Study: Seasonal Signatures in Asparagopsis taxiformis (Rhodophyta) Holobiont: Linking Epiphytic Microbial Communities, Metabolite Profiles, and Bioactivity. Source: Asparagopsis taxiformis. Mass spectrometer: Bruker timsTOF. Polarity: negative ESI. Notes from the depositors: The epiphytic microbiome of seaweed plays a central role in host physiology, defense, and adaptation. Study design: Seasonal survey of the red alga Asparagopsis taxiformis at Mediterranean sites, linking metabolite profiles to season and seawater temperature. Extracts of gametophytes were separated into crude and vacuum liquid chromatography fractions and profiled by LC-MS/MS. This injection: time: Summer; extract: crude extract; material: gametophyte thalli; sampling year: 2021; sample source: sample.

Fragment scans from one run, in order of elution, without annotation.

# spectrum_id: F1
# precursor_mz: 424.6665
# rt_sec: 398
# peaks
(126.905, 999)

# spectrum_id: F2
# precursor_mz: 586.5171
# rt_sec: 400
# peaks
(126.905, 999)

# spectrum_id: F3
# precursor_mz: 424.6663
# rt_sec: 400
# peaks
(167.017, 999)
(255.115, 973)

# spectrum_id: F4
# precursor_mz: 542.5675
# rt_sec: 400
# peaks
(126.905, 999)

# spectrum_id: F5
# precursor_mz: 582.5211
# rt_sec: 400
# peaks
(126.905, 999)
(455.742, 131)

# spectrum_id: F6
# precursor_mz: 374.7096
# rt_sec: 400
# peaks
(126.905, 999)

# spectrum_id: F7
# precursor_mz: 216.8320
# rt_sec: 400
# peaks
(172.842, 999)

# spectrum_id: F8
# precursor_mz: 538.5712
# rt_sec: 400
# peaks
(126.905, 999)

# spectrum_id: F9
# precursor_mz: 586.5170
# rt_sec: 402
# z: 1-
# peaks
(126.905, 999)

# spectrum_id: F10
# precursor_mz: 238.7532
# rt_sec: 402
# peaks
(176.144, 392)
(238.755, 999)

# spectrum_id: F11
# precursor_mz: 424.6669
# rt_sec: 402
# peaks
(126.905, 999)

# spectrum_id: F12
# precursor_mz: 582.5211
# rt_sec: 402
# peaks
(126.904, 999)

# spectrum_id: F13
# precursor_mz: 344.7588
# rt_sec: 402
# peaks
(126.906, 999)

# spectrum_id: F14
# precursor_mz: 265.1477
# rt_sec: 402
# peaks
(265.148, 999)

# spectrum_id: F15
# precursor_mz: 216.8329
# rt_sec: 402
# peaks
(172.843, 999)

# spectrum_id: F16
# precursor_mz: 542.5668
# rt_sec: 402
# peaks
(126.905, 999)
(216.932, 113)
(253.093, 91)
(256.122, 91)

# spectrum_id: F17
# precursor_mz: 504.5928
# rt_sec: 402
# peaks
(126.905, 999)
(160.843, 315)

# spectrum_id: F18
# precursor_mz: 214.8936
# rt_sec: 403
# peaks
(170.846, 999)
(172.841, 443)

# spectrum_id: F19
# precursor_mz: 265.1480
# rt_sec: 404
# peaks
(200.557, 198)
(218.929, 265)
(220.824, 294)
(265.146, 999)

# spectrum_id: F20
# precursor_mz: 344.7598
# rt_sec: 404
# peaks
(126.904, 999)

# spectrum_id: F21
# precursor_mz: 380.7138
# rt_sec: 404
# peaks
(126.905, 999)
(293.170, 49)
(297.147, 31)
(297.155, 35)
(380.716, 147)

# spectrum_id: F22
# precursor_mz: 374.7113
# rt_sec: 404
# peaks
(126.905, 999)
(160.842, 169)
(162.840, 85)
(360.813, 89)

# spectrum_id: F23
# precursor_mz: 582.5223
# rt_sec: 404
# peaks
(112.986, 185)
(126.905, 999)
(332.723, 194)

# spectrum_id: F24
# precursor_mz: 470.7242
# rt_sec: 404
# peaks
(126.906, 953)
(470.723, 999)

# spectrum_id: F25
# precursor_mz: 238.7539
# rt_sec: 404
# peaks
(221.066, 589)
(238.754, 999)

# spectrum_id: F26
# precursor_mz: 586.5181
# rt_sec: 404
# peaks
(126.905, 999)

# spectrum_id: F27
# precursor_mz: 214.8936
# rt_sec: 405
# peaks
(170.844, 999)
(172.843, 478)
(214.894, 445)

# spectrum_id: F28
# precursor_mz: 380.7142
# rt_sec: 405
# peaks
(126.905, 999)
(297.150, 34)
(380.713, 165)

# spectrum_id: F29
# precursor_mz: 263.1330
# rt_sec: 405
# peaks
(168.973, 999)

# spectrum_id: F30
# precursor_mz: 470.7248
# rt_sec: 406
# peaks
(126.905, 999)
(470.718, 924)

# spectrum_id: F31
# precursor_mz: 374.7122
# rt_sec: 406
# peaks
(126.905, 999)
(162.843, 95)

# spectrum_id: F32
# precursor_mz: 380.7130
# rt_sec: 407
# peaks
(126.905, 999)
(380.714, 125)

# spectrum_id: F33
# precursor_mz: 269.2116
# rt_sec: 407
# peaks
(142.126, 254)
(269.209, 999)

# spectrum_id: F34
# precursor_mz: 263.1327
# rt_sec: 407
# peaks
(126.905, 999)

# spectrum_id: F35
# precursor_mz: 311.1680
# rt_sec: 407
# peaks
(126.905, 388)
(183.012, 164)
(311.167, 999)

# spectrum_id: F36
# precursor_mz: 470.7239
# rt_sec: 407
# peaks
(126.905, 999)
(470.723, 584)

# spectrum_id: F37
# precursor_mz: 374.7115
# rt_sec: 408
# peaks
(126.904, 999)
(162.836, 79)
(222.911, 90)

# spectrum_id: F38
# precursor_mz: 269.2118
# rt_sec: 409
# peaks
(269.136, 576)
(269.211, 999)

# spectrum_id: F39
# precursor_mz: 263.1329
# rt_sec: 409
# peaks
(126.904, 999)
(263.134, 519)

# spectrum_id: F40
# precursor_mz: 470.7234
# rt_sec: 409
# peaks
(126.905, 999)
(241.220, 74)
(470.725, 521)

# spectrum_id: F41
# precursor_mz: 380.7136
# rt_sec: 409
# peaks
(126.905, 999)
(235.101, 29)
(297.155, 66)
(319.048, 32)
(380.712, 139)

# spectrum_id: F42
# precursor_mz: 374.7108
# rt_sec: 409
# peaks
(126.904, 999)

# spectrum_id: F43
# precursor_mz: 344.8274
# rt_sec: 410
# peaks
(126.905, 999)
(344.829, 481)

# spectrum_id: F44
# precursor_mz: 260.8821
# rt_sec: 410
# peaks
(126.905, 999)

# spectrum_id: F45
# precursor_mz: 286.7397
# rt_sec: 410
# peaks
(258.846, 999)

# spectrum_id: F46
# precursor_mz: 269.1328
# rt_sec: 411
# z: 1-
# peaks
(269.135, 370)
(269.214, 999)

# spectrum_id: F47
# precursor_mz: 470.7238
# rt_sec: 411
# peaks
(126.905, 999)
(470.723, 611)

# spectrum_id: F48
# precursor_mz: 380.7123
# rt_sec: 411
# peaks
(126.905, 999)
(380.714, 141)

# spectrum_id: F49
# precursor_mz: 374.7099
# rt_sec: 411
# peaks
(126.904, 999)
(311.167, 105)

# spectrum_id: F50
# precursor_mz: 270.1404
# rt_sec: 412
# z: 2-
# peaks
(126.906, 44)
(137.023, 43)
(270.140, 999)
(441.306, 46)
(443.318, 159)

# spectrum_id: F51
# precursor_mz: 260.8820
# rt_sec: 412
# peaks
(126.904, 999)
(260.880, 78)

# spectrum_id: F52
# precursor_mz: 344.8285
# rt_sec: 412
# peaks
(126.905, 999)
(344.828, 400)

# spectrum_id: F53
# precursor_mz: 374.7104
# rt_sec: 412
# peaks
(126.905, 999)
(160.843, 90)
(162.842, 92)

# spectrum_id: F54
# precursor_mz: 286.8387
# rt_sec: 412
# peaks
(126.906, 999)
(227.884, 866)
(258.849, 749)

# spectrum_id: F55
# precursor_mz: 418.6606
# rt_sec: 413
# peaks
(126.905, 999)

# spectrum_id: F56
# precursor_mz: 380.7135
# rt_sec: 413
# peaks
(126.904, 999)
(234.955, 37)
(301.045, 35)
(380.714, 252)

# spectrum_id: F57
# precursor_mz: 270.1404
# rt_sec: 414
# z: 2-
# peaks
(165.024, 10)
(193.056, 10)
(261.114, 11)
(270.140, 999)
(272.142, 14)
(272.637, 10)
(284.470, 11)
(443.321, 157)
(444.323, 25)
(445.310, 11)
(445.320, 10)
(446.093, 10)
(448.451, 12)
(479.777, 10)
(489.469, 12)

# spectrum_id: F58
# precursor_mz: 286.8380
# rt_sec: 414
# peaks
(126.905, 381)
(190.899, 381)
(241.219, 567)
(258.841, 999)

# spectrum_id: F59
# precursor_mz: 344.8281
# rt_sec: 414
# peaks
(126.905, 999)
(344.828, 508)

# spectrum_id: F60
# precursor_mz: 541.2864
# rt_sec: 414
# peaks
(126.905, 247)
(270.141, 243)
(461.330, 999)
(462.334, 342)

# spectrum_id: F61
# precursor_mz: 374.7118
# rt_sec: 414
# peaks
(126.905, 999)
(160.844, 65)
(286.739, 70)
(311.169, 262)
(312.162, 100)
(313.158, 55)

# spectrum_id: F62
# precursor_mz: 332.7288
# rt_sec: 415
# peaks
(126.903, 999)
(270.140, 646)

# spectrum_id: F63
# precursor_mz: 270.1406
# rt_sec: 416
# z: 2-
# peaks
(162.388, 6)
(268.138, 6)
(270.140, 999)
(272.136, 10)
(277.247, 6)
(441.214, 6)
(443.320, 153)
(444.323, 47)
(445.317, 9)
